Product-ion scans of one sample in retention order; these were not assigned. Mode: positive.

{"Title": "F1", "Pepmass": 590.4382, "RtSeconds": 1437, "mzs": [291.2299, 133.0858, 209.1151, 447.2586, 247.2064, 165.0911, 177.1138, 261.2180, 292.2336, 335.2572, 359.2079, 131.0732, 575.4084, 561.3105, 149.0937, 248.2093, 171.1439, 121.0643], "intensities": [1000, 842, 442, 403, 389, 386, 302, 282, 225, 186, 186, 177, 166, 161, 149, 146, 144, 141]}

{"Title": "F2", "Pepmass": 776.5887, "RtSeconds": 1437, "mzs": [591.3570, 776.5828, 309.1907, 178.1152, 221.1384, 457.7160, 119.0826, 252.2292, 370.7483, 504.8828, 383.2133, 263.1587, 588.9644, 733.9279, 133.0836, 669.6566, 691.9963, 604.4897], "intensities": [1000, 721, 329, 286, 267, 261, 242, 242, 242, 242, 230, 224, 224, 224, 217, 217, 217, 211]}

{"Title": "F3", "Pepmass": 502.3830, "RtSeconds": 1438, "mzs": [353.9881, 355.9853, 381.1867, 247.2094, 190.8447, 122.0659, 359.2082, 204.9891, 133.0833, 204.8851, 369.2672, 275.0891, 442.3663, 121.0647, 127.1533, 310.9176, 437.1867, 166.0937], "intensities": [1000, 635, 621, 409, 394, 343, 343, 307, 299, 285, 285, 277, 277, 263, 263, 263, 263, 248]}

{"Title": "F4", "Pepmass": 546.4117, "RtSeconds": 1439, "mzs": [247.2049, 133.0857, 291.2324, 177.1117, 292.2307, 147.0807, 163.1115, 122.0661, 121.0671, 205.0848, 95.0857, 357.1442, 165.0947, 359.2092, 248.2119, 421.2424, 337.7919, 135.1000], "intensities": [1000, 687, 684, 528, 294, 203, 203, 199, 196, 184, 172, 172, 166, 163, 153, 150, 147, 141]}

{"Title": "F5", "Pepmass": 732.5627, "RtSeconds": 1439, "mzs": [547.3317, 133.0858, 732.5547, 177.1120, 548.3336, 134.0886, 397.2540, 265.1676, 309.1859, 353.2198, 434.6891, 443.4436, 614.7562, 550.8684, 453.8917, 383.2340, 679.7994, 467.7627], "intensities": [1000, 793, 464, 447, 240, 232, 184, 182, 159, 151, 137, 129, 120, 117, 115, 112, 109, 106]}

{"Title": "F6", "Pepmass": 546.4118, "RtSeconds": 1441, "mzs": [291.2326, 133.0851, 165.0958, 121.0640, 177.1149, 339.2228, 247.8543, 394.8326, 247.2084, 307.2608, 209.1334, 386.6859, 465.1732, 273.2212, 304.8079, 378.2013, 403.2282, 459.3330], "intensities": [1000, 986, 866, 838, 535, 416, 324, 324, 310, 310, 282, 268, 268, 260, 260, 260, 253, 253]}

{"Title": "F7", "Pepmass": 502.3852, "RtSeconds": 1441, "mzs": [291.2314, 247.2059, 133.0856, 121.0639, 353.9819, 165.0903, 248.2115, 383.1548, 354.0585, 419.1655, 116.0538, 360.2162, 399.1303, 357.2235, 368.8847, 387.2621, 163.0718, 147.0814], "intensities": [1000, 773, 427, 367, 307, 253, 223, 193, 180, 170, 163, 157, 157, 153, 150, 147, 140, 137]}

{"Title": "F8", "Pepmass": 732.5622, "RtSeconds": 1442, "mzs": [547.3347, 177.1124, 133.0858, 131.0680, 140.0668, 219.1284, 459.2771, 509.7912, 677.1525, 579.6143, 624.6050, 406.9166, 500.3236, 265.1926, 589.1937, 657.0433, 178.1161, 246.8957], "intensities": [1000, 841, 804, 196, 184, 174, 156, 146, 143, 137, 137, 134, 134, 131, 131, 128, 125, 125]}

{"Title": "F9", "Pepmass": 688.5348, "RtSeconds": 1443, "mzs": [133.0863, 503.3067, 177.1126, 504.3093, 265.1645, 283.1738, 459.2803, 415.2523, 360.7125, 393.2959, 353.2184, 330.8309, 418.7319, 308.2175, 470.7530, 372.7606, 414.8346, 89.0592], "intensities": [1000, 748, 387, 131, 96, 79, 77, 73, 65, 58, 57, 56, 56, 55, 54, 49, 48, 47]}

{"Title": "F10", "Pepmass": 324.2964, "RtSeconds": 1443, "mzs": [95.0842, 121.0145, 109.1011, 105.0678, 121.0999, 161.1322, 133.0990, 198.8513, 230.8212, 149.0819, 96.0753, 147.1178, 205.8781, 171.0417, 205.1044, 163.1478, 167.9990, 247.1032], "intensities": [1000, 918, 860, 593, 535, 535, 523, 523, 523, 488, 465, 465, 442, 430, 430, 419, 395, 395]}

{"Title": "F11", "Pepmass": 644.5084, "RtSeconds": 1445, "mzs": [459.2790, 133.0859, 177.1127, 460.2825, 178.1149, 371.2302, 134.0898, 415.2536, 219.1233, 221.1389, 131.0687, 265.1633, 327.2005, 309.1930, 416.2594, 461.2851, 442.2712, 409.0064], "intensities": [1000, 900, 498, 136, 121, 113, 95, 95, 92, 83, 71, 66, 60, 58, 54, 52, 51, 49]}

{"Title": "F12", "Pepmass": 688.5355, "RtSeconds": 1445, "mzs": [133.0862, 503.3058, 177.1127, 221.1369, 504.3106, 265.1664, 178.1146, 459.2859, 283.1756, 327.2009, 309.1899, 371.2299, 222.1451, 339.9734, 359.0209, 308.7615, 131.0694, 505.3086], "intensities": [1000, 602, 397, 215, 193, 160, 114, 110, 99, 88, 84, 84, 78, 72, 72, 64, 63, 57]}

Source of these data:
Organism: Tinospora crispa
Instrument: maXis
Sample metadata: material: stem extract; method: maXis QTOF, LC-MS/MS
Study: Tinospora crispa stem
